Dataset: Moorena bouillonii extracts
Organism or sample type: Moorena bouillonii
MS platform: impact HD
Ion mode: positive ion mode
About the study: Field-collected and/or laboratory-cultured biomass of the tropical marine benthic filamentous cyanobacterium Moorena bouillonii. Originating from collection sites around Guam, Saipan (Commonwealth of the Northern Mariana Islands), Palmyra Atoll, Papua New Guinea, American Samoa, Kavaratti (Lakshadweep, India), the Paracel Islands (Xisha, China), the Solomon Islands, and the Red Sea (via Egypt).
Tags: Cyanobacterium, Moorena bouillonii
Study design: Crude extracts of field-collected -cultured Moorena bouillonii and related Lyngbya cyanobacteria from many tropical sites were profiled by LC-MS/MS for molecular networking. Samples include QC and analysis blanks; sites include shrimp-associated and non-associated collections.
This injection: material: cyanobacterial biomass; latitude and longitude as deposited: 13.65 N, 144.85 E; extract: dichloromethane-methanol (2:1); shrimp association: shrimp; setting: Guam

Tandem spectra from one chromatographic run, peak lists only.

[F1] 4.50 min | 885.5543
418.2872:100,454.2651:81,372.2590:33,336.2806:27,419.2904:25,456.2632:24,455.2688:21,374.2567:10
373.2623:8,337.2839:6,457.2656:5,420.2938:3

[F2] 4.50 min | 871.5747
418.2873:100,454.2651:90,404.3076:54,372.2593:41,336.2810:29,456.2629:27,419.2908:26,455.2685:22
405.3111:13,374.2568:13,440.2858:10,373.2625:9,337.2838:6,457.2657:5,420.2946:3,375.2596:3

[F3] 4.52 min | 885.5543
418.2876:100,454.2651:46,336.2811:31,419.2910:26,372.2593:19,456.2629:14,455.2686:12,337.2842:7
374.2575:6,373.2625:5,420.2942:3

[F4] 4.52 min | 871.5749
418.2875:100,454.2652:48,404.3078:35,336.2806:28,419.2910:25,372.2592:18,456.2636:14,455.2683:13
405.3112:8,337.2840:6,374.2568:6,440.2866:5,373.2624:4,420.2947:4

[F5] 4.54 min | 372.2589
336.2806:100,372.2588:23,337.2843:18,370.2943:5

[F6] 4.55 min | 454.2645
336.2807:100,420.2373:41,384.2597:33,422.2351:27,337.2838:23,372.2594:15,120.0754:14,434.2538:14
421.2407:11,398.2756:10,386.2571:10,385.2627:9,436.2508:8,418.2867:8,423.2376:6,452.2636:6
88.0448:5,374.2565:5,424.2326:4,102.0623:4,454.2628:4,373.2628:4

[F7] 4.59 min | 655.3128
573.3868:100,523.2124:77,446.2831:68,525.2100:64,653.3118:55,396.1082:52,655.3127:48,398.1065:48
574.3907:35,403.2878:34,531.3380:27,404.2348:26,526.2130:19,447.2864:19,524.2150:17,566.2513:14
432.2679:12,635.2864:12,559.3708:11,400.2623:10,397.1100:10,532.3414:10

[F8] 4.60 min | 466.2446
406.2211:100,370.2432:71,408.2187:65,434.2172:39,436.2148:27,407.2245:27,398.2393:24,372.2410:21
162.0908:20,371.2463:16,435.2207:12,409.2218:10,102.0624:9,144.0782:7,400.2365:7,466.2447:6
399.2427:6,410.2161:5,437.2175:4,373.2436:4,392.2051:3,394.1987:3

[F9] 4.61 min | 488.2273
406.2214:100,370.2433:71,408.2186:64,407.2248:26,372.2412:21,371.2471:17,409.2224:11,452.2492:8
488.2269:6,410.2167:5,373.2446:3

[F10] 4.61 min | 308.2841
72.0106:100,308.2833:75,114.0643:50,142.0984:42,128.0812:42,95.0562:39,156.1153:25,109.0736:22
81.0374:19,170.1335:15,184.1493:15,133.0760:11,212.1821:11,100.0474:10,91.0234:10,123.0899:9
240.2173:8,182.1359:8,97.0709:7,83.0537:7,168.1179:7,226.2011:7

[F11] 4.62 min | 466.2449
406.2216:100,370.2433:80,408.2189:66,434.2170:40,398.2398:27,407.2245:26,436.2154:25,372.2411:24
162.0907:18,371.2468:18,435.2205:11,409.2224:11,102.0626:10,400.2376:7,144.0784:7,399.2425:6
466.2449:6,410.2169:5,437.2182:5,373.2448:4,130.0609:4,392.2050:3

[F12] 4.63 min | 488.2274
406.2215:100,370.2437:69,408.2191:62,407.2249:26,372.2417:20,371.2473:17,409.2217:10,452.2501:7
410.2173:5,488.2268:5,373.2440:3

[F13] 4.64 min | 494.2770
398.2758:100,426.2719:41,362.2978:36,400.2737:29,399.2792:25,434.2533:21,162.0907:16,390.2940:16
436.2508:14,428.2698:12,427.2753:11,363.3009:9,462.2493:8,435.2566:6,464.2464:5,102.0625:5
494.2766:5,401.2766:5,458.2993:5,144.0783:4,391.2967:4

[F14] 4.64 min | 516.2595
398.2758:100,362.2977:47,400.2738:28,399.2792:26,480.2815:24,444.3036:19,363.3009:11,482.2793:7
481.2845:6,445.3068:5,401.2762:5

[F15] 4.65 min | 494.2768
398.2757:100,426.2719:41,400.2736:29,399.2791:25,362.2979:23,434.2534:19,162.0909:14,436.2509:12
428.2700:12,427.2753:11,390.2938:9,462.2493:7,363.3011:5,102.0626:5,401.2762:5,435.2571:5
464.2469:5,494.2765:4,458.2990:4,144.0783:4

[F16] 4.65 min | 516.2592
398.2758:100,400.2738:28,399.2792:25,362.2976:24,480.2816:21,444.3039:9,482.2798:6,363.3012:6
481.2850:6,401.2769:5

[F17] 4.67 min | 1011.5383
480.2821:100,516.2594:37,482.2801:31,481.2855:27,518.2570:22,398.2763:21,517.2628:10,483.2826:8
444.3044:7,400.2744:6,519.2598:5,399.2796:5,520.2554:3

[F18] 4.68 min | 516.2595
398.2760:100,400.2739:29,399.2793:26,480.2815:22,362.2978:11,482.2798:7,481.2849:6,401.2768:5
444.3038:3

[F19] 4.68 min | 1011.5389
480.2819:100,516.2594:36,482.2800:31,481.2852:27,518.2568:21,398.2760:21,517.2628:10,483.2828:7
400.2739:6,519.2599:5,399.2794:5,444.3040:4,520.2553:3

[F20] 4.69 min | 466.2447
406.2213:100,370.2435:81,408.2188:64,434.2175:41,428.2695:30,398.2392:25,436.2149:25,407.2251:25
372.2419:23,426.2710:22,162.0909:20,427.2747:18,371.2475:17,409.2220:11,435.2205:10,102.0627:10
464.2459:8,400.2365:7,429.2715:7,144.0785:7,466.2447:6,410.2160:5

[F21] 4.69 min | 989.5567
434.2539:100,494.2770:62,436.2515:58,496.2747:38,462.2498:36,398.2761:26,435.2573:25,464.2474:22
495.2802:17,437.2547:14,162.0908:13,458.2994:12,426.2721:11,497.2778:10,463.2535:10,438.2499:8
400.2739:8,399.2794:7,498.2735:6,465.2503:5,460.2974:4,428.2701:3

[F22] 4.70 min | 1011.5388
480.2819:100,516.2592:37,482.2799:32,481.2851:28,398.2759:23,518.2568:22,517.2625:10,483.2823:8
400.2737:7,399.2794:6,519.2598:5,444.3040:4,520.2550:3

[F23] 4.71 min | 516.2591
398.2757:100,400.2737:28,399.2792:26,480.2812:22,362.2977:9,482.2794:6,481.2844:5,401.2765:5

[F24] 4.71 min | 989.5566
434.2540:100,494.2769:61,436.2514:59,462.2498:38,496.2748:37,398.2762:26,435.2574:26,464.2473:23
495.2802:17,437.2548:13,162.0909:13,458.2996:12,426.2721:11,463.2532:10,497.2779:9,438.2498:8
400.2738:8,399.2794:7,498.2732:6,465.2506:5,460.2971:4,459.3026:3

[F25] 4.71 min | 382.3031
382.3035:100,300.2215:38,159.0950:15,173.1119:10,301.2241:7,133.0765:4,185.1136:3,143.0621:3
117.0431:2,160.0992:2,223.1322:2,255.1967:2,131.0613:2,100.0831:1,174.1156:1,109.0730:1
171.0963:1,302.2295:1

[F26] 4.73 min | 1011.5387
480.2819:100,516.2592:33,482.2800:31,481.2854:27,398.2761:23,518.2567:20,517.2625:9,483.2828:8
400.2741:7,399.2792:5,519.2598:5

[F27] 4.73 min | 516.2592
398.2759:100,400.2738:28,399.2793:25,480.2813:21,362.2977:7,482.2796:6,481.2850:5,401.2763:5

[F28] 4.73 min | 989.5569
434.2538:100,494.2767:62,436.2513:60,496.2763:37,462.2496:37,398.2758:27,435.2573:26,464.2471:23
495.2801:17,437.2549:14,162.0907:14,458.2992:13,426.2717:11,463.2529:10,497.2791:10,438.2497:8
400.2740:8,399.2793:7,480.2816:6,465.2500:6,498.2725:5,460.2975:4

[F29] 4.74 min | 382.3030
382.3038:100,300.2213:38,159.0949:18,173.1119:11,301.2245:7,133.0767:5,185.1134:4,117.0431:4
143.0621:4,100.0832:2,255.1980:2,160.0986:2,131.0601:2,114.0646:2,223.1310:2,213.1461:1
157.0794:1,109.0737:1,147.0943:1

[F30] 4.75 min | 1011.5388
480.2819:100,516.2592:34,482.2799:31,481.2851:27,398.2759:24,518.2568:20,517.2625:9,483.2824:8
400.2737:7,399.2794:6,519.2599:5,520.2551:3

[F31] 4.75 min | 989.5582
434.2538:100,494.2768:62,436.2513:58,496.2762:38,462.2497:37,398.2759:27,435.2571:25,464.2473:23
495.2799:17,437.2547:14,162.0909:14,458.2989:12,426.2718:10,463.2534:10,497.2796:10,438.2500:8
400.2741:8,399.2793:7,480.2815:6,498.2732:6,465.2501:6,460.2968:4

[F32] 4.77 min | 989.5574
434.2540:100,436.2518:59,494.2768:58,462.2498:38,496.2762:36,398.2763:30,435.2574:25,464.2474:22
495.2803:16,162.0910:15,437.2550:14,458.2994:13,426.2723:12,400.2741:10,463.2534:9,497.2808:9
438.2499:9,399.2796:8,480.2819:6,498.2730:6,465.2503:6,460.2972:4

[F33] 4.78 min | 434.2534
398.2760:100,396.2057:51,400.2735:33,399.2791:28,398.2037:18,434.2533:13,397.2090:12,362.2982:11
360.2279:10,399.2074:5,401.2768:5,182.0439:4,169.0340:4,338.2968:4,361.2328:3

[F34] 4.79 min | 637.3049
581.2419:100,525.1776:40,393.0799:36,582.2447:32,637.3051:31,337.0149:30,526.1807:11,469.1144:8
147.0934:8,394.0833:6,583.2494:6,551.2634:4,635.2853:4,239.0326:4,338.0195:3

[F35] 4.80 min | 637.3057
581.2416:100,525.1780:42,393.0799:38,337.0148:37,582.2452:34,637.3052:30,526.1812:12,147.0936:9
469.1136:8,394.0834:7,583.2483:7,239.0315:5,338.0186:5,551.2641:3

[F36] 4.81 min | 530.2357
432.2378:100,434.2356:60,460.2339:44,468.2157:28,462.2309:26,433.2413:25,396.2599:24,470.2130:24
162.0906:22,435.2392:16,461.2370:11,496.2114:10,498.2090:10,424.2562:9,436.2333:9,398.2586:9
472.2109:8,102.0621:7,463.2345:7,469.2182:7,471.2163:6,397.2637:6

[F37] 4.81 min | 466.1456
430.1678:100,394.1900:74,432.1653:60,431.1710:26,396.1875:22,395.1934:17,350.2968:9,105.0412:9
182.0438:9,169.0347:9,433.1677:9,466.1455:9,432.3029:9,434.1629:5,358.2125:4,397.1898:3
386.2742:3

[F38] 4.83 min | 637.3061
581.2418:100,525.1782:43,393.0797:41,337.0147:37,582.2450:33,637.3050:27,526.1814:12,469.1133:9
147.0936:9,394.0838:7,583.2491:6,239.0317:5,338.0184:5

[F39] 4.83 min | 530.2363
432.2380:100,434.2357:59,460.2339:42,468.2155:26,462.2316:26,433.2415:26,470.2133:24,396.2602:24
162.0907:22,435.2390:14,461.2373:11,496.2115:10,424.2562:9,436.2336:9,498.2088:9,472.2114:8
102.0625:8,398.2580:7,463.2343:7,469.2192:6,528.2380:6,471.2165:6

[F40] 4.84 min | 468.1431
430.1679:100,394.1900:79,432.1654:66,396.1877:28,431.1715:26,395.1935:21,433.1682:15,434.1634:11
169.0345:10,182.0438:10,466.1452:8,350.2967:8,468.1432:8,397.1909:6,358.2114:5,432.3030:4
126.0117:4

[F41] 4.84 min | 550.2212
432.2380:100,434.2356:56,396.2603:38,514.2433:30,433.2419:26,516.2410:17,478.2659:15,398.2578:10
435.2388:10,397.2639:10,515.2469:8,436.2345:4,480.2640:4,479.2687:4

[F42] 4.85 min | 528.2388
432.2381:100,434.2356:55,460.2340:40,433.2418:25,396.2605:25,468.2157:23,462.2319:22,470.2131:22
162.0909:18,461.2374:11,435.2391:10,424.2564:10,498.2093:9,496.2116:9,102.0626:7,398.2583:7
397.2636:7,469.2189:6,528.2388:5,144.0781:5,436.2345:4,463.2349:4

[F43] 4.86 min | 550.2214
432.2380:100,434.2358:55,396.2601:38,514.2433:28,433.2419:26,516.2408:17,478.2655:13,435.2390:11
398.2581:10,397.2634:9,515.2468:7,436.2343:4,479.2690:4,480.2635:4

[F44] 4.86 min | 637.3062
581.2419:100,525.1780:42,393.0800:35,582.2451:34,337.0151:31,637.3053:29,526.1816:12,147.0934:8
469.1135:8,394.0833:6,583.2484:6,239.0314:4,338.0178:4,634.3137:3

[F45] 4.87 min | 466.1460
430.1682:100,394.1902:80,432.1655:61,431.1715:25,396.1877:23,395.1937:19,169.0345:10,433.1685:9
182.0439:9,350.2970:9,466.1459:8,434.1641:5,358.2123:5,432.2376:4,432.3030:4,126.0114:4
397.1900:3

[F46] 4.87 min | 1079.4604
514.2438:100,516.2414:60,550.2209:40,552.2182:34,515.2473:26,432.2381:20,517.2443:14,434.2357:12
551.2247:11,478.2657:9,553.2222:9,554.2164:9,518.2405:8,433.2412:5

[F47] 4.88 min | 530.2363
432.2383:100,434.2358:61,460.2342:42,396.2603:27,433.2415:26,462.2318:26,468.2157:25,162.0908:22
470.2136:21,435.2387:15,461.2373:11,424.2563:10,496.2115:9,436.2339:9,498.2090:8,398.2590:8
102.0623:8,397.2639:7,472.2104:7,463.2340:6,469.2194:6,471.2160:5

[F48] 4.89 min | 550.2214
432.2384:100,434.2360:56,396.2605:38,514.2435:29,433.2420:26,516.2413:17,478.2659:14,435.2390:10
398.2583:10,397.2637:10,515.2474:7,436.2346:4,480.2642:4,479.2694:4,517.2449:3

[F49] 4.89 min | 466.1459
430.1681:100,394.1901:75,432.1656:62,431.1713:26,396.1879:23,395.1934:18,169.0348:10,182.0436:10
433.1683:9,350.2974:9,466.1460:8,434.1642:5,358.2121:5,397.1904:4,126.0116:3

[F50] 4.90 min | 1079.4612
514.2440:100,516.2415:60,550.2211:40,552.2183:36,515.2472:27,432.2384:19,517.2443:14,434.2357:12
551.2249:11,554.2166:9,478.2666:9,553.2211:9,518.2402:8,433.2425:5

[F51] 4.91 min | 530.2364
432.2383:100,434.2357:62,460.2342:42,396.2604:26,462.2318:26,433.2418:25,468.2161:24,162.0908:22
470.2135:21,435.2393:15,461.2378:11,424.2570:10,496.2114:10,436.2340:9,398.2583:8,498.2091:8
102.0625:8,472.2105:7,397.2639:7,463.2350:7,469.2193:6,471.2169:6

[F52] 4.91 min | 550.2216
432.2380:100,434.2357:55,396.2601:38,514.2437:28,433.2416:27,516.2411:16,478.2658:13,435.2390:10
397.2636:10,398.2585:10,515.2469:7,436.2342:4,479.2687:4,480.2643:4

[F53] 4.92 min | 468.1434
430.1682:100,394.1904:89,432.1652:65,396.1874:29,431.1718:24,395.1935:21,433.1678:15,169.0341:12
434.1636:12,182.0443:11,350.2962:10,432.2375:8,466.1450:8,468.1417:6,397.1912:6,358.2115:6
434.2356:4,126.0116:4,170.0410:4

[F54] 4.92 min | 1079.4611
514.2436:100,516.2413:63,550.2209:36,552.2188:34,515.2468:27,432.2384:22,517.2443:15,434.2357:12
551.2237:10,478.2672:9,518.2389:8,553.2214:8,554.2160:8,433.2415:5

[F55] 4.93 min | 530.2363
432.2382:100,434.2351:61,460.2337:40,396.2599:27,433.2410:25,462.2314:24,162.0908:23,468.2162:19
470.2119:17,435.2387:14,515.2419:12,461.2387:11,436.2352:10,398.2590:10,424.2555:10,102.0629:9
496.2121:7,463.2331:7,498.2088:6,144.0779:6,397.2630:6,472.2115:6

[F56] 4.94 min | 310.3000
228.2163:100,310.2998:16,229.2198:14,102.0626:4,88.0447:3

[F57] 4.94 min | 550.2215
432.2383:100,434.2355:55,396.2605:37,433.2415:27,514.2431:25,355.0614:20,223.0476:16,516.2407:15
299.0507:14,478.2645:13,225.0265:13,284.9978:12,398.2585:10,435.2387:10,530.4546:8,476.2178:8
397.2633:8,477.2624:7,521.2523:7,503.2418:7,515.2463:6,548.4615:5

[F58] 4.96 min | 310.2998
228.2163:100,310.2995:14,229.2195:13,102.0624:4,88.0444:4

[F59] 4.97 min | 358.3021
105.0412:100,358.3023:21,122.0702:16,106.0448:9,148.0528:5,103.0255:4

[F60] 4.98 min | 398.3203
338.2962:100,366.2926:34,339.2997:22,367.2960:8,162.0906:6,102.0624:5,324.2800:4,144.0780:4
340.3029:3

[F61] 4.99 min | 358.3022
105.0412:100,358.3022:18,122.0700:15,106.0449:8,148.0519:4,103.0257:3

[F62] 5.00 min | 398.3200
338.2964:100,366.2927:35,339.2991:21,367.2960:8,162.0912:8,102.0623:5,144.0781:4,324.2798:3

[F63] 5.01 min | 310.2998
228.2163:100,310.3000:14,229.2199:13,88.0446:4,102.0622:4
